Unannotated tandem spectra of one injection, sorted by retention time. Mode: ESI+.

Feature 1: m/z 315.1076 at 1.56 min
(149.024 : 100)
(104.990 : 40)
(98.931 : 14)
(292.968 : 12)
(150.028 : 6)
(212.983 : 5)
(194.970 : 5)
(134.959 : 5)
(116.944 : 4)
(158.981 : 4)
(256.941 : 4)
(274.955 : 3)
(152.971 : 2)
(208.948 : 2)
(105.993 : 2)
(172.911 : 2)
(234.968 : 2)
(252.958 : 2)

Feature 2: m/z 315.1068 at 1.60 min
(149.025 : 100)
(104.990 : 39)
(98.931 : 12)
(292.970 : 9)
(116.944 : 8)
(150.028 : 8)
(194.971 : 6)
(274.953 : 5)
(105.993 : 4)
(134.958 : 3)
(293.967 : 3)
(156.042 : 3)
(152.969 : 2)

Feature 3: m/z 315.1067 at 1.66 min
(149.024 : 100)
(104.990 : 42)
(98.930 : 13)
(274.955 : 7)
(150.027 : 7)
(116.943 : 6)
(194.971 : 6)
(134.958 : 6)
(292.966 : 6)
(233.048 : 3)
(176.957 : 3)
(105.993 : 3)
(215.035 : 2)
(210.963 : 2)
(158.972 : 2)
(214.926 : 2)

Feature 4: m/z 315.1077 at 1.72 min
(149.025 : 100)
(104.990 : 32)
(292.968 : 13)
(98.930 : 12)
(274.956 : 9)
(194.970 : 7)
(116.945 : 6)
(105.993 : 4)
(150.030 : 4)
(256.943 : 3)
(176.957 : 3)
(178.014 : 2)
(151.029 : 2)
(134.959 : 2)

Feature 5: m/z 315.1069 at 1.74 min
(149.025 : 100)
(104.990 : 43)
(150.027 : 14)
(98.931 : 8)
(274.956 : 6)
(116.945 : 6)
(134.958 : 5)
(292.966 : 5)
(194.972 : 4)
(256.942 : 4)
(176.955 : 3)
(293.966 : 3)
(250.954 : 2)
(99.932 : 2)
(203.032 : 2)

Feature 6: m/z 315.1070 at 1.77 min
(149.024 : 100)
(104.990 : 53)
(98.930 : 14)
(116.945 : 12)
(176.961 : 7)
(292.971 : 6)
(150.025 : 6)
(250.952 : 5)
(274.954 : 5)
(152.973 : 5)
(256.944 : 4)
(134.959 : 3)
(194.973 : 3)
(233.045 : 3)
(212.984 : 3)
(208.938 : 2)
(198.964 : 2)
(105.993 : 2)
(212.951 : 2)

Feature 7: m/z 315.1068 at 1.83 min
(149.024 : 100)
(104.990 : 45)
(98.931 : 17)
(150.028 : 11)
(134.959 : 8)
(116.943 : 6)
(194.975 : 6)
(292.966 : 5)
(110.029 : 3)
(274.959 : 3)
(212.984 : 3)
(154.908 : 3)
(232.934 : 3)
(176.965 : 3)
(190.962 : 2)
(175.005 : 2)
(152.972 : 2)
(219.978 : 2)
(256.946 : 2)

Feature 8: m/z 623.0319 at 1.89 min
(623.032 : 100)
(540.002 : 92)
(558.014 : 36)
(477.983 : 34)
(475.987 : 20)
(393.960 : 19)
(455.981 : 15)
(415.963 : 14)
(413.967 : 12)
(541.004 : 10)
(331.939 : 9)
(351.946 : 9)
(457.975 : 6)
(289.925 : 5)
(353.943 : 4)
(329.944 : 4)

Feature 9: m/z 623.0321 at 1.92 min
(623.032 : 100)
(540.002 : 85)
(477.984 : 35)
(558.013 : 34)
(475.986 : 19)
(393.960 : 17)
(455.980 : 15)
(415.965 : 14)
(413.967 : 10)
(331.939 : 9)
(541.005 : 8)
(351.946 : 7)
(457.978 : 6)
(289.925 : 5)
(353.943 : 5)
(559.015 : 5)
(478.981 : 4)

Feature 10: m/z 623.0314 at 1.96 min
(623.032 : 100)
(540.003 : 87)
(477.984 : 35)
(558.014 : 34)
(475.987 : 20)
(393.961 : 18)
(455.980 : 17)
(415.962 : 13)
(413.967 : 13)
(331.940 : 10)
(541.006 : 7)
(351.947 : 7)
(457.977 : 6)
(289.926 : 6)
(353.941 : 4)
(291.921 : 4)
(478.984 : 4)

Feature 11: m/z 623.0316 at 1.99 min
(623.032 : 100)
(540.003 : 90)
(477.984 : 34)
(558.013 : 30)
(475.987 : 19)
(393.960 : 18)
(455.979 : 17)
(413.968 : 13)
(415.963 : 12)
(541.006 : 11)
(331.940 : 9)
(351.945 : 7)
(289.924 : 6)
(457.976 : 4)
(395.954 : 4)
(478.979 : 4)
(287.929 : 4)
(291.921 : 4)

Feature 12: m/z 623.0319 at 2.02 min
(623.032 : 100)
(540.002 : 85)
(477.983 : 33)
(558.013 : 32)
(475.988 : 19)
(393.959 : 17)
(455.980 : 16)
(415.963 : 12)
(413.966 : 12)
(541.006 : 9)
(351.946 : 7)
(331.938 : 7)
(289.924 : 6)
(457.975 : 5)
(478.981 : 4)

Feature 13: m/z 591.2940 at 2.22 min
(332.132 : 100)
(591.294 : 40)
(223.130 : 30)
(251.129 : 28)
(110.029 : 18)
(424.704 : 15)
(157.064 : 14)
(460.252 : 13)
(185.062 : 12)
(333.136 : 11)
(224.132 : 10)
(235.071 : 10)
(425.211 : 9)
(474.250 : 9)
(361.188 : 9)
(583.279 : 9)
(138.030 : 8)
(72.026 : 8)
(501.230 : 8)
(379.194 : 8)
(376.180 : 7)
(468.225 : 6)
(396.224 : 6)
(474.748 : 6)
(581.283 : 6)
(257.143 : 6)
(411.723 : 6)
(484.194 : 6)

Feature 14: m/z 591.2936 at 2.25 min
(332.131 : 100)
(223.132 : 56)
(591.292 : 49)
(185.063 : 38)
(235.070 : 30)
(110.029 : 26)
(424.711 : 21)
(333.134 : 18)
(425.211 : 16)
(376.180 : 16)
(251.127 : 16)
(314.115 : 14)
(411.713 : 10)
(460.746 : 9)
(70.013 : 9)
(474.241 : 9)
(361.190 : 8)
(518.258 : 7)
(129.063 : 7)
(472.233 : 7)
(583.277 : 7)
(337.093 : 7)
(573.292 : 6)
(148.026 : 6)
(425.714 : 6)
(507.309 : 6)
(468.718 : 6)
(315.119 : 5)

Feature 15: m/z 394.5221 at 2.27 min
(223.132 : 100)
(110.029 : 81)
(251.129 : 37)
(148.024 : 35)
(83.997 : 30)
(178.103 : 25)
(361.186 : 24)
(130.010 : 21)
(129.063 : 21)
(240.115 : 17)
(379.198 : 17)
(376.179 : 15)
(187.081 : 15)
(149.025 : 15)
(310.156 : 14)
(292.967 : 14)
(86.049 : 12)
(167.048 : 12)
(102.010 : 11)
(224.139 : 10)
(148.988 : 9)
(70.012 : 9)
(157.064 : 9)
(199.044 : 9)
(331.194 : 8)
(301.151 : 8)
(227.040 : 8)
(235.072 : 8)

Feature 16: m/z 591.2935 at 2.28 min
(332.131 : 100)
(223.130 : 53)
(591.294 : 43)
(235.068 : 32)
(110.028 : 29)
(185.064 : 27)
(333.136 : 19)
(251.128 : 17)
(424.708 : 14)
(411.718 : 12)
(379.209 : 11)
(157.062 : 10)
(70.013 : 10)
(425.713 : 10)
(412.228 : 9)
(224.134 : 9)
(376.183 : 7)
(507.301 : 7)
(474.249 : 7)
(314.116 : 6)
(501.235 : 6)
(362.189 : 5)
(460.253 : 5)
(401.154 : 5)
(295.113 : 5)
(72.027 : 5)
(148.026 : 5)
(431.211 : 5)

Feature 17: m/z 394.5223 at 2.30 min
(110.029 : 100)
(223.131 : 99)
(148.025 : 56)
(83.996 : 45)
(130.011 : 36)
(361.183 : 31)
(251.131 : 30)
(102.010 : 29)
(70.013 : 27)
(240.112 : 25)
(178.102 : 22)
(129.066 : 16)
(376.680 : 14)
(362.184 : 14)
(187.077 : 13)
(224.135 : 13)
(376.183 : 13)
(149.025 : 12)
(235.072 : 12)
(252.139 : 11)
(331.102 : 10)
(292.970 : 10)
(379.198 : 10)
(239.126 : 10)
(111.033 : 9)
(250.100 : 9)
(266.106 : 9)
(368.169 : 9)

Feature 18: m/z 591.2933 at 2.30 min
(332.131 : 100)
(223.131 : 37)
(591.292 : 35)
(110.030 : 31)
(185.062 : 28)
(251.129 : 25)
(235.068 : 24)
(424.707 : 24)
(379.200 : 20)
(333.133 : 19)
(425.716 : 17)
(361.190 : 16)
(425.210 : 14)
(157.064 : 10)
(314.116 : 9)
(148.024 : 8)
(474.750 : 8)
(334.133 : 7)
(518.270 : 7)
(240.112 : 7)
(376.178 : 7)
(252.132 : 7)
(507.301 : 7)
(468.222 : 7)
(376.680 : 7)
(224.133 : 6)
(583.262 : 6)
(257.146 : 6)

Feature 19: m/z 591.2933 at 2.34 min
(332.131 : 100)
(223.131 : 51)
(591.293 : 42)
(110.028 : 36)
(424.709 : 32)
(235.069 : 31)
(185.062 : 30)
(251.130 : 27)
(361.192 : 23)
(333.131 : 22)
(425.209 : 20)
(379.196 : 17)
(376.177 : 15)
(314.119 : 13)
(362.190 : 12)
(426.216 : 11)
(70.013 : 11)
(411.728 : 10)
(460.249 : 10)
(517.764 : 9)
(582.288 : 9)
(474.252 : 9)
(240.110 : 8)
(501.224 : 8)
(412.216 : 7)
(518.266 : 7)
(239.130 : 7)
(129.064 : 7)

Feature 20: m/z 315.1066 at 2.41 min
(149.024 : 100)
(104.990 : 45)
(98.931 : 18)
(292.970 : 11)
(110.028 : 10)
(256.946 : 9)
(150.029 : 8)
(116.945 : 7)
(272.116 : 6)
(194.970 : 5)
(176.956 : 4)
(233.047 : 3)
(156.041 : 3)
(134.957 : 3)
(70.013 : 3)

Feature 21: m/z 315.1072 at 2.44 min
(149.025 : 100)
(104.989 : 43)
(98.930 : 16)
(110.028 : 10)
(116.944 : 9)
(102.046 : 8)
(150.026 : 7)
(292.967 : 7)
(176.956 : 6)
(156.040 : 4)
(272.120 : 3)
(194.970 : 3)
(106.999 : 3)
(123.075 : 3)
(196.981 : 3)
(70.012 : 2)
(235.095 : 2)
(293.973 : 2)
(135.961 : 2)
(134.963 : 2)
(290.931 : 2)

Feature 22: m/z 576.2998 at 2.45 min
(314.154 : 100)
(217.094 : 64)
(266.106 : 26)
(235.097 : 24)
(573.311 : 19)
(363.164 : 18)
(419.704 : 12)
(110.027 : 12)
(315.143 : 10)
(405.711 : 8)
(155.058 : 8)
(218.101 : 7)
(468.248 : 6)
(363.669 : 6)
(364.166 : 6)
(183.119 : 6)
(211.120 : 6)
(349.084 : 6)
(294.098 : 5)
(259.114 : 5)
(510.926 : 5)
(301.141 : 5)
(249.074 : 5)
(251.126 : 5)
(420.215 : 5)
(70.015 : 4)
(298.901 : 4)
(409.051 : 4)

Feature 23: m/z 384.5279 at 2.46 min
(266.105 : 100)
(110.029 : 93)
(259.114 : 60)
(363.165 : 53)
(101.027 : 45)
(155.058 : 41)
(70.013 : 36)
(235.096 : 33)
(217.094 : 26)
(249.075 : 25)
(315.137 : 25)
(183.120 : 23)
(207.097 : 19)
(296.143 : 17)
(267.108 : 16)
(83.995 : 15)
(237.103 : 14)
(86.049 : 13)
(199.082 : 12)
(314.153 : 12)
(166.030 : 11)
(345.152 : 11)
(181.070 : 10)
(301.140 : 10)
(129.061 : 9)
(219.083 : 9)
(251.104 : 9)
(346.137 : 8)

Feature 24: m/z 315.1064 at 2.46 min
(149.025 : 100)
(104.990 : 48)
(150.028 : 12)
(98.930 : 11)
(272.115 : 10)
(102.046 : 8)
(292.969 : 7)
(116.944 : 6)
(134.957 : 5)
(110.030 : 5)
(152.972 : 4)
(274.958 : 4)
(156.041 : 4)
(129.063 : 4)
(114.997 : 3)
(212.984 : 3)
(123.076 : 3)
(176.958 : 3)
(105.992 : 3)
(176.990 : 2)
(103.052 : 2)
(208.934 : 2)

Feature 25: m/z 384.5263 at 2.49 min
(110.029 : 100)
(266.105 : 81)
(70.013 : 53)
(363.164 : 47)
(259.114 : 46)
(155.058 : 36)
(217.092 : 35)
(101.026 : 29)
(315.137 : 28)
(235.095 : 27)
(249.077 : 22)
(83.996 : 21)
(237.105 : 19)
(207.097 : 18)
(209.065 : 15)
(183.119 : 14)
(296.145 : 12)
(267.108 : 11)
(301.136 : 11)
(346.139 : 10)
(252.151 : 9)
(364.168 : 9)
(86.047 : 8)
(199.079 : 7)
(252.125 : 7)
(129.028 : 7)
(236.099 : 7)
(218.100 : 7)

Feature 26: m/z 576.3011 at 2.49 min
(314.156 : 100)
(217.093 : 34)
(363.165 : 23)
(573.312 : 18)
(266.103 : 18)
(315.156 : 15)
(405.712 : 13)
(235.096 : 11)
(419.713 : 11)
(420.215 : 10)
(155.058 : 9)
(183.121 : 7)
(576.300 : 7)
(501.239 : 7)
(251.130 : 7)
(500.232 : 6)
(339.190 : 6)
(574.299 : 6)
(363.671 : 6)
(267.109 : 5)
(326.195 : 5)
(364.172 : 5)
(337.089 : 4)
(195.088 : 4)
(218.096 : 4)
(420.705 : 4)
(126.013 : 4)
(236.104 : 4)

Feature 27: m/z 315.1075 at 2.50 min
(149.024 : 100)
(104.990 : 36)
(150.028 : 14)
(98.930 : 14)
(292.968 : 12)
(116.944 : 9)
(274.955 : 7)
(110.029 : 6)
(272.116 : 5)
(70.012 : 4)
(152.973 : 4)
(194.972 : 4)
(156.043 : 4)
(102.046 : 3)
(213.061 : 3)
(200.124 : 3)
(112.046 : 3)
(123.076 : 3)
(183.092 : 3)
(105.994 : 2)
(134.962 : 2)
(253.025 : 2)
(157.981 : 2)
(176.959 : 2)
(256.943 : 2)

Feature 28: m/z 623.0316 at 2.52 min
(623.032 : 100)
(540.003 : 85)
(558.014 : 34)
(477.982 : 33)
(475.988 : 19)
(393.961 : 17)
(455.979 : 16)
(413.967 : 13)
(415.964 : 12)
(331.939 : 10)
(541.005 : 8)
(353.941 : 5)
(457.978 : 5)
(351.946 : 5)
(559.016 : 4)
(289.926 : 4)

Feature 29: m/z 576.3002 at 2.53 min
(314.155 : 100)
(217.093 : 31)
(315.155 : 19)
(363.165 : 18)
(266.106 : 16)
(419.711 : 12)
(235.095 : 12)
(576.297 : 10)
(573.311 : 10)
(500.226 : 9)
(420.209 : 9)
(183.118 : 8)
(110.029 : 8)
(326.195 : 7)
(267.107 : 7)
(155.058 : 7)
(545.316 : 6)
(364.170 : 6)
(223.133 : 6)
(574.314 : 6)
(218.096 : 5)
(211.120 : 5)
(101.027 : 4)
(259.117 : 4)
(524.299 : 4)
(86.049 : 3)
(337.091 : 3)
(517.257 : 3)

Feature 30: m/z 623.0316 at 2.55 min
(540.003 : 100)
(623.032 : 100)
(477.983 : 38)
(558.014 : 32)
(475.988 : 21)
(393.959 : 20)
(455.979 : 16)
(415.964 : 13)
(413.967 : 12)
(331.938 : 11)
(541.005 : 10)
(351.948 : 8)
(333.936 : 6)
(457.977 : 6)
(289.925 : 5)
(291.921 : 5)
(353.945 : 4)

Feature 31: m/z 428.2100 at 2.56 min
(380.162 : 100)
(397.155 : 93)
(269.087 : 85)
(217.094 : 82)
(183.119 : 56)
(266.105 : 56)
(302.129 : 56)
(380.662 : 53)
(363.166 : 47)
(110.029 : 45)
(70.013 : 45)
(101.025 : 35)
(296.142 : 33)
(366.165 : 32)
(235.093 : 30)
(166.029 : 28)
(325.142 : 26)
(83.996 : 25)
(314.153 : 25)
(252.061 : 24)
(381.162 : 15)
(391.165 : 15)
(207.098 : 15)
(237.100 : 14)
(104.009 : 14)
(398.159 : 13)
(196.059 : 13)
(252.147 : 13)

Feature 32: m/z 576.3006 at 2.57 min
(314.155 : 100)
(217.094 : 42)
(363.165 : 20)
(266.105 : 16)
(110.028 : 15)
(315.157 : 14)
(573.313 : 13)
(155.059 : 12)
(235.095 : 11)
(419.714 : 10)
(223.130 : 9)
(211.118 : 9)
(420.215 : 8)
(251.127 : 7)
(183.121 : 7)
(218.095 : 6)
(576.307 : 6)
(545.312 : 6)
(574.319 : 6)
(339.188 : 5)
(500.238 : 5)
(70.014 : 4)
(259.113 : 4)
(468.236 : 4)
(492.904 : 4)
(461.284 : 4)
(249.078 : 3)
(517.268 : 3)

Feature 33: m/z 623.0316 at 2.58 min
(623.032 : 100)
(540.003 : 96)
(477.983 : 38)
(558.013 : 30)
(393.960 : 20)
(475.988 : 19)
(455.981 : 17)
(415.963 : 13)
(413.966 : 11)
(331.939 : 11)
(541.004 : 11)
(289.924 : 8)
(351.947 : 7)
(457.976 : 5)
(353.941 : 5)
(478.983 : 4)
(329.942 : 4)
(333.935 : 4)

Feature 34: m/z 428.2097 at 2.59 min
(380.161 : 100)
(269.087 : 88)
(217.092 : 82)
(110.029 : 58)
(397.153 : 41)
(363.165 : 39)
(380.664 : 38)
(366.161 : 37)
(266.105 : 36)
(101.026 : 34)
(302.129 : 33)
(183.120 : 32)
(70.013 : 31)
(166.029 : 26)
(235.097 : 25)
(314.154 : 25)
(296.142 : 23)
(207.096 : 21)
(199.080 : 21)
(316.130 : 20)
(241.089 : 20)
(259.115 : 20)
(104.009 : 19)
(252.058 : 17)
(86.049 : 17)
(398.157 : 16)
(391.164 : 16)
(270.089 : 16)

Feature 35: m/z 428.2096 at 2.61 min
(380.161 : 100)
(269.088 : 98)
(217.092 : 91)
(110.029 : 67)
(363.166 : 61)
(397.156 : 60)
(70.013 : 59)
(302.128 : 51)
(266.104 : 45)
(101.026 : 43)
(380.662 : 42)
(166.030 : 35)
(235.096 : 30)
(241.090 : 30)
(296.143 : 28)
(183.119 : 27)
(366.164 : 23)
(83.996 : 22)
(314.154 : 22)
(252.059 : 20)
(294.104 : 20)
(259.116 : 19)
(270.089 : 19)
(155.058 : 19)
(207.098 : 19)
(316.127 : 17)
(366.667 : 17)
(325.141 : 17)

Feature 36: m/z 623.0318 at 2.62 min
(623.031 : 100)
(540.003 : 85)
(477.983 : 31)
(558.014 : 31)
(475.986 : 18)
(393.961 : 13)
(415.963 : 13)
(455.979 : 13)
(413.966 : 9)
(541.005 : 9)
(331.939 : 8)
(351.945 : 5)
(457.976 : 5)
(289.925 : 4)
(353.941 : 4)
(395.955 : 4)

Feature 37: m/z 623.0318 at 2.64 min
(623.032 : 100)
(540.003 : 89)
(477.983 : 33)
(558.014 : 32)
(475.988 : 18)
(393.960 : 17)
(455.980 : 16)
(413.967 : 11)
(415.963 : 9)
(541.004 : 8)
(351.947 : 7)
(331.939 : 6)
(457.978 : 5)
(289.925 : 5)
(353.944 : 5)
(478.981 : 4)
(287.928 : 4)

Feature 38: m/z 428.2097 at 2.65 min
(380.162 : 100)
(269.086 : 79)
(217.092 : 59)
(397.155 : 59)
(110.028 : 58)
(363.166 : 54)
(302.130 : 47)
(70.013 : 32)
(266.105 : 31)
(235.095 : 30)
(380.661 : 28)
(166.028 : 26)
(183.119 : 25)
(296.142 : 24)
(101.027 : 23)
(207.095 : 23)
(325.144 : 19)
(314.155 : 18)
(366.163 : 18)
(199.081 : 17)
(270.089 : 17)
(252.058 : 17)
(241.090 : 17)
(155.059 : 16)
(252.125 : 16)
(345.159 : 16)
(316.123 : 15)
(391.160 : 14)

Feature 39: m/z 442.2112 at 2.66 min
(203.076 : 100)
(110.029 : 84)
(245.055 : 78)
(116.029 : 78)
(217.057 : 71)
(235.096 : 43)
(102.011 : 40)
(253.108 : 39)
(129.064 : 37)
(140.035 : 37)
(83.996 : 32)
(181.031 : 29)
(185.063 : 27)
(156.043 : 27)
(168.033 : 25)
(227.042 : 25)
(199.044 : 22)
(86.050 : 20)
(356.095 : 18)
(346.112 : 18)
(244.107 : 17)
(226.094 : 17)
(231.075 : 16)
(74.008 : 16)
(158.048 : 15)
(215.112 : 15)
(251.129 : 15)
(372.178 : 15)

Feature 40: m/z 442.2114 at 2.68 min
(110.029 : 100)
(203.075 : 94)
(217.056 : 83)
(245.054 : 77)
(116.029 : 58)
(102.011 : 54)
(129.064 : 47)
(140.033 : 47)
(83.995 : 40)
(235.095 : 39)
(86.048 : 34)
(253.107 : 30)
(227.042 : 29)
(199.046 : 26)
(181.030 : 23)
(185.063 : 22)
(101.027 : 21)
(244.108 : 21)
(156.043 : 20)
(231.074 : 19)
(70.013 : 18)
(168.033 : 18)
(74.009 : 18)
(251.126 : 18)
(374.110 : 17)
(346.110 : 17)
(226.096 : 15)
(354.164 : 15)

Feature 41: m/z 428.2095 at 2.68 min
(269.086 : 100)
(380.160 : 98)
(397.154 : 81)
(217.094 : 75)
(363.164 : 65)
(302.130 : 62)
(380.661 : 56)
(110.029 : 51)
(70.013 : 40)
(101.026 : 39)
(235.096 : 39)
(314.156 : 38)
(366.164 : 37)
(296.144 : 34)
(252.059 : 31)
(381.165 : 29)
(83.996 : 28)
(266.101 : 28)
(155.058 : 27)
(199.082 : 24)
(104.009 : 23)
(166.030 : 23)
(294.104 : 23)
(241.089 : 23)
(316.127 : 20)
(183.118 : 19)
(398.160 : 18)
(391.160 : 18)

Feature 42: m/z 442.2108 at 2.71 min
(110.029 : 100)
(203.075 : 90)
(245.054 : 67)
(116.029 : 64)
(217.056 : 62)
(129.064 : 39)
(86.048 : 38)
(101.026 : 33)
(185.062 : 31)
(83.995 : 31)
(235.095 : 31)
(84.032 : 24)
(140.033 : 23)
(253.107 : 23)
(199.044 : 22)
(231.074 : 20)
(70.014 : 18)
(354.166 : 17)
(227.042 : 16)
(181.032 : 16)
(244.108 : 16)
(346.115 : 15)
(251.132 : 15)
(337.139 : 14)
(166.028 : 14)
(377.179 : 14)
(102.009 : 14)
(371.678 : 13)

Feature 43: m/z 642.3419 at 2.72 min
(472.233 : 100)
(314.156 : 86)
(226.094 : 60)
(217.093 : 49)
(355.146 : 38)
(473.236 : 31)
(269.087 : 26)
(198.095 : 22)
(380.161 : 21)
(397.154 : 18)
(315.156 : 17)
(70.014 : 15)
(357.167 : 15)
(363.166 : 15)
(573.308 : 12)
(602.021 : 12)
(471.234 : 12)
(380.660 : 11)
(218.098 : 10)
(258.084 : 10)
(428.693 : 10)
(115.044 : 10)
(327.146 : 9)
(110.030 : 9)
(227.098 : 9)
(391.166 : 9)
(267.105 : 8)
(631.277 : 8)

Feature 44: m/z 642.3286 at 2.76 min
(314.154 : 100)
(217.094 : 33)
(472.235 : 17)
(380.159 : 16)
(315.157 : 14)
(269.087 : 14)
(397.154 : 14)
(573.310 : 13)
(485.237 : 13)
(363.166 : 12)
(399.156 : 10)
(642.322 : 10)
(256.126 : 7)
(428.691 : 7)
(473.238 : 6)
(235.096 : 6)
(241.092 : 5)
(602.024 : 5)
(545.319 : 5)
(218.097 : 4)
(417.181 : 4)
(414.700 : 4)
(640.291 : 4)
(381.168 : 4)
(391.162 : 4)
(70.011 : 4)
(355.148 : 4)
(491.228 : 4)

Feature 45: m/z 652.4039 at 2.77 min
(244.107 : 100)
(310.197 : 17)
(169.102 : 15)
(213.134 : 14)
(440.243 : 14)
(245.110 : 14)
(147.041 : 12)
(197.101 : 10)
(185.134 : 8)
(337.091 : 7)
(409.272 : 5)
(441.245 : 4)
(70.013 : 3)
(311.199 : 3)
(214.137 : 3)
(652.400 : 3)
(227.079 : 2)
(381.277 : 2)
(343.186 : 2)
(246.113 : 2)
(553.334 : 2)
(338.095 : 2)
(170.106 : 2)
(211.119 : 2)
(314.158 : 1)
(410.273 : 1)
(198.101 : 1)
(186.137 : 1)

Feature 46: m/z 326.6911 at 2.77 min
(244.107 : 100)
(147.041 : 63)
(169.102 : 49)
(185.136 : 47)
(227.078 : 29)
(213.134 : 28)
(130.011 : 25)
(70.013 : 24)
(310.195 : 15)
(86.049 : 14)
(72.030 : 14)
(245.110 : 11)
(183.120 : 11)
(211.118 : 9)
(197.101 : 7)
(83.996 : 6)
(191.119 : 6)
(186.137 : 5)
(148.045 : 4)
(282.197 : 3)
(170.104 : 3)
(110.027 : 3)
(116.029 : 3)
(84.032 : 3)
(226.098 : 3)
(311.197 : 2)
(214.135 : 2)
(228.079 : 2)

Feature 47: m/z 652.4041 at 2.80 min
(244.107 : 100)
(213.134 : 18)
(169.102 : 17)
(310.197 : 15)
(440.242 : 14)
(147.041 : 14)
(245.109 : 14)
(197.100 : 11)
(185.135 : 9)
(337.089 : 5)
(227.078 : 4)
(409.272 : 4)
(311.198 : 4)
(70.012 : 4)
(441.247 : 4)
(214.137 : 2)
(381.274 : 2)
(343.185 : 2)
(198.102 : 2)
(170.106 : 2)
(246.112 : 2)
(130.012 : 1)
(652.400 : 1)
(211.117 : 1)
(86.049 : 1)
(410.274 : 1)
(148.043 : 1)

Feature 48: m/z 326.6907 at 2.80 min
(244.107 : 100)
(147.040 : 55)
(169.102 : 50)
(86.048 : 37)
(185.136 : 31)
(213.133 : 27)
(70.013 : 22)
(130.012 : 21)
(227.078 : 21)
(197.100 : 18)
(211.117 : 15)
(245.111 : 13)
(72.028 : 11)
(183.119 : 11)
(310.196 : 11)
(170.109 : 8)
(191.121 : 5)
(282.199 : 5)
(186.140 : 5)
(83.996 : 5)
(214.137 : 5)
(148.043 : 4)
(87.052 : 4)
(84.033 : 3)
(131.016 : 3)
(184.122 : 3)
(228.084 : 3)
(98.017 : 3)

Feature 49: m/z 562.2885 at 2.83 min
(229.131 : 100)
(185.063 : 24)
(203.076 : 14)
(230.134 : 14)
(104.008 : 10)
(175.075 : 10)
(360.183 : 10)
(70.013 : 7)
(130.049 : 6)
(110.028 : 4)
(141.030 : 4)
(361.180 : 4)
(231.136 : 3)
(201.077 : 3)
(157.062 : 3)
(205.079 : 2)
(129.062 : 2)
(204.082 : 2)
(229.077 : 2)
(196.077 : 2)
(316.119 : 2)
(288.110 : 2)
(217.057 : 2)
(249.135 : 1)
(106.006 : 1)
(112.034 : 1)
(183.122 : 1)
(131.052 : 1)

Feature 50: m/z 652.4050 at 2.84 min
(244.107 : 100)
(337.092 : 35)
(310.194 : 17)
(440.240 : 17)
(245.106 : 15)
(169.102 : 13)
(147.041 : 12)
(213.134 : 12)
(427.250 : 10)
(409.268 : 8)
(314.155 : 8)
(197.100 : 7)
(338.100 : 6)
(227.079 : 6)
(185.136 : 5)
(110.027 : 4)
(285.083 : 4)
(343.187 : 4)
(652.398 : 4)
(311.202 : 3)
(246.102 : 3)
(115.046 : 3)
(284.102 : 3)
(217.093 : 3)
(324.121 : 3)
(130.011 : 3)
(441.234 : 3)
(330.189 : 3)

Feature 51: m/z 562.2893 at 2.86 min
(229.131 : 100)
(185.062 : 22)
(203.075 : 15)
(104.009 : 14)
(175.078 : 14)
(230.134 : 12)
(130.047 : 11)
(70.013 : 11)
(360.184 : 8)
(361.184 : 5)
(183.121 : 5)
(157.063 : 5)
(129.064 : 4)
(141.030 : 3)
(186.063 : 3)
(84.034 : 3)
(316.116 : 3)
(110.027 : 3)
(229.080 : 3)
(101.026 : 2)
(181.067 : 2)
(272.088 : 2)
(205.076 : 2)
(337.092 : 2)
(274.134 : 2)
(334.121 : 2)
(176.077 : 2)
(217.093 : 2)

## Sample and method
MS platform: impact HD
Run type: blank
Title: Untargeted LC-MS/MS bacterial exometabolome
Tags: Natural products
Accession: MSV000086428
